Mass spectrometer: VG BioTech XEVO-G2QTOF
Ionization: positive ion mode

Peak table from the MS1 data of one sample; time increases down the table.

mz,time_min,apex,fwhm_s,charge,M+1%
163.038,10.57,2.4e2,5,-,-
275.157,10.57,1.8e2,5,-,-
505.292,10.60,5.5e2,7,1,43
524.427,10.60,5.2e2,7,-,-
177.164,10.60,4.1e2,6,-,-
266.147,10.60,2.1e2,6,-,-
459.371,10.60,2.0e2,5,-,-
284.916,10.60,1.9e2,7,-,-
247.207,10.60,1.7e2,7,-,-
439.356,10.61,4.4e2,6,-,-
413.305,10.61,2.9e2,7,-,-
484.367,10.61,2.8e2,6,-,-
513.394,10.61,2.4e2,6,-,-
622.257,10.61,1.5e2,4,-,-
485.365,10.61,1.5e2,3,-,-
484.347,10.61,1.4e2,7,-,-
489.311,10.61,1.4e2,7,-,-
622.238,10.63,4.0e2,5,-,-
467.338,10.63,1.7e2,7,-,-
512.398,10.64,5.9e2,9,-,-
188.956,10.64,1.5e2,5,-,-
432.308,10.66,1.3e2,5,-,-
148.056,10.66,1.4e2,2,-,-
132.531,10.67,1.8e2,8,-,-
169.084,10.67,2.2e2,5,-,-
135.081,10.67,1.9e2,2,-,-
267.262,10.68,1.9e2,2,-,-
140.996,10.68,3.1e2,2,-,-
223.990,10.68,2.8e2,3,-,-
171.148,10.68,1.5e2,4,-,-
139.986,10.69,6.2e2,6,-,-
135.077,10.69,1.6e2,3,-,-
284.911,10.69,3.2e2,4,1,18
188.958,10.69,1.4e2,2,-,-
114.016,10.69,1.4e2,1,-,-
90.507,10.70,3.9e2,6,-,-
142.989,10.70,1.5e2,6,-,-
297.239,10.70,1.3e2,2,-,-
112.519,10.71,3.6e2,8,-,-
121.063,10.71,2.3e2,1,-,-
147.931,10.71,2.0e2,21,-,-
286.899,10.71,1.4e2,4,-,-
186.985,10.71,2.9e2,4,-,-
143.957,10.71,1.4e2,3,-,-
113.017,10.74,3.3e2,4,-,-
153.128,10.74,2.0e2,2,-,-
507.282,10.74,1.7e2,3,-,-
286.911,10.74,1.5e2,4,-,-
102.127,10.74,1.4e2,3,-,-
111.521,10.74,5.5e2,3,-,-
223.986,10.75,2.4e2,4,-,-
284.915,10.75,2.2e2,2,-,-
186.980,10.75,4.7e2,9,-,-
141.982,10.75,3.0e2,7,-,-
90.505,10.76,5.6e2,4,-,-
131.533,10.76,2.8e2,7,-,-
91.504,10.76,3.0e2,3,-,-
128.107,10.76,2.7e2,4,-,-
225.170,10.76,1.7e2,6,-,-
116.071,10.76,1.6e2,1,-,-
283.265,10.77,5.3e2,4,-,-
267.274,10.77,3.1e2,3,-,-
336.264,10.77,2.0e2,5,-,-
255.233,10.77,1.9e2,8,-,-
169.082,10.78,1.4e2,1,-,-
141.980,10.78,1.3e2,3,-,-
135.082,10.78,1.4e2,4,-,-
531.341,10.79,1.4e2,3,-,-
636.255,10.80,2.2e2,3,-,-
482.325,10.80,1.4e2,2,-,-
1213.506,10.80,1.0e3,3,1,60
128.104,10.80,2.2e2,4,-,-
623.238,10.80,1.3e2,6,-,-
457.377,10.82,2.3e2,3,-,-
363.315,10.82,1.6e2,5,-,-
645.215,10.82,2.1e2,3,-,-
1215.530,10.82,1.3e2,2,-,-
475.374,10.83,3.1e2,2,-,-
539.443,10.83,2.0e2,7,-,-
135.076,10.83,2.1e2,5,-,-
173.129,10.84,1.8e2,4,-,-
526.433,10.84,1.6e2,3,-,-
319.284,10.85,2.2e2,5,-,-
139.988,10.86,2.4e2,5,-,-
265.257,10.89,2.7e2,20,-,-
654.260,10.89,2.0e2,6,-,-
640.257,10.89,1.5e2,5,-,-
223.983,10.89,1.4e2,6,-,-
149.015,10.89,1.4e2,6,-,-
491.374,10.90,9.5e2,8,-,-
639.278,10.90,9.3e2,6,-,-
377.324,10.90,8.1e2,13,1,20
284.266,10.90,6.5e2,12,-,-
149.023,10.90,5.4e2,14,-,-
337.274,10.90,4.3e2,6,-,-
169.086,10.90,3.2e2,12,-,-
525.234,10.90,3.2e2,8,-,-
433.144,10.90,1.7e2,12,-,-
679.452,10.90,1.7e2,6,-,-
381.085,10.90,1.7e2,4,-,-
226.175,10.90,1.4e2,5,-,-
459.314,10.92,7.4e2,10,-,-
421.350,10.92,6.6e2,9,-,-
352.323,10.92,5.1e2,8,-,-
526.425,10.92,4.3e2,7,-,-
297.243,10.92,3.9e2,12,-,-
261.223,10.92,3.7e2,3,-,-
473.359,10.92,3.0e2,8,-,-
465.384,10.92,2.9e2,6,-,-
415.276,10.92,2.8e2,11,-,-
123.117,10.92,2.8e2,11,-,-
109.100,10.92,2.8e2,8,-,-
466.405,10.92,2.7e2,10,-,-
469.254,10.92,2.6e2,7,-,-
433.150,10.92,2.4e2,6,-,-
227.199,10.92,2.3e2,13,-,-
652.260,10.92,2.3e2,11,-,-
371.253,10.92,2.3e2,6,-,-
281.250,10.94,9.6e2,7,-,-
599.401,10.94,6.1e2,12,-,-
249.257,10.94,5.9e2,5,-,-
547.369,10.94,5.5e2,10,1,27
554.444,10.94,3.8e2,6,-,-
255.234,10.94,3.7e2,14,-,-
570.463,10.94,3.2e2,10,-,-
614.489,10.94,3.2e2,7,-,-
489.323,10.94,2.9e2,7,-,-
121.064,10.94,2.8e2,15,-,-
167.107,10.94,2.5e2,9,-,-
333.302,10.94,2.4e2,13,-,-
153.127,10.94,2.3e2,12,-,-
137.133,10.94,1.9e2,13,-,-
592.274,10.94,1.8e2,11,-,-
394.355,10.94,1.4e2,10,-,-
554.465,10.94,1.3e2,7,-,-
524.432,10.96,7.4e2,5,-,-
503.336,10.96,5.9e2,13,-,-
521.289,10.96,4.6e2,10,-,-
599.419,10.96,4.4e2,10,1,51
110.019,10.96,4.1e2,12,-,-
591.388,10.96,4.0e2,7,-,-
666.295,10.96,3.5e2,9,-,-
268.082,10.96,2.8e2,10,-,-
279.091,10.96,1.9e2,8,-,-
605.274,10.98,7.9e2,9,-,-
669.296,10.98,7.9e2,9,-,-
303.233,10.98,7.3e2,8,-,-
547.350,10.98,6.1e2,9,-,-
512.393,10.98,5.6e2,9,-,-
438.379,10.98,4.5e2,9,-,-
655.282,10.98,4.1e2,15,-,-
672.272,10.98,2.8e2,11,-,-
293.208,10.98,1.3e2,12,-,-
526.442,11.03,2.8e2,15,-,-
177.159,11.03,2.6e2,11,-,-
723.468,11.03,2.4e2,16,-,-
254.154,11.03,2.1e2,11,-,-
236.142,11.03,1.8e2,11,-,-
171.148,11.05,5.5e2,28,-,-
487.289,11.05,5.3e2,11,-,-
354.413,11.05,3.3e2,19,-,-
532.332,11.05,2.4e2,12,-,-
635.424,11.05,1.5e2,13,-,-
135.082,11.06,5.6e2,8,-,-
647.230,11.06,3.6e2,8,1,30
283.166,11.06,3.2e2,15,-,-
654.247,11.06,2.2e2,18,-,-
614.470,11.06,1.4e2,12,-,-
146.980,11.08,4.8e2,23,-,-
254.157,11.08,2.2e2,13,-,-
240.158,11.11,6.0e2,15,-,-
652.283,11.11,4.4e2,8,-,-
1229.517,11.11,4.3e2,9,-,-
282.133,11.11,1.8e2,7,-,-
140.107,11.11,1.5e2,35,-,-
1230.535,11.15,6.9e2,7,-,-
538.449,11.15,3.6e2,11,-,-
671.304,11.15,2.6e2,8,-,-
242.283,11.15,2.2e2,12,-,-
227.182,11.15,1.8e2,16,-,-
273.130,11.17,7.7e2,19,2,51
643.271,11.17,5.2e2,8,-,-
635.248,11.17,3.9e2,14,-,-
737.479,11.17,2.8e2,10,-,-
681.257,11.17,2.4e2,5,-,-
626.280,11.20,7.5e2,16,-,-
597.280,11.20,3.9e2,4,-,-
296.137,11.20,2.8e2,7,-,-
153.140,11.20,2.1e2,15,-,-
271.275,11.22,7.1e2,7,-,-
226.179,11.22,7.1e2,26,-,-
589.251,11.22,4.6e2,5,-,-
184.130,11.22,1.6e2,18,-,-
599.412,11.24,5.5e2,12,-,-
661.414,11.24,2.8e2,6,-,-
200.160,11.24,2.5e2,7,-,-
655.271,11.24,1.8e2,23,-,-
628.505,11.24,1.4e2,9,-,-
245.115,11.28,5.4e2,10,-,-
540.447,11.28,1.5e2,7,-,-
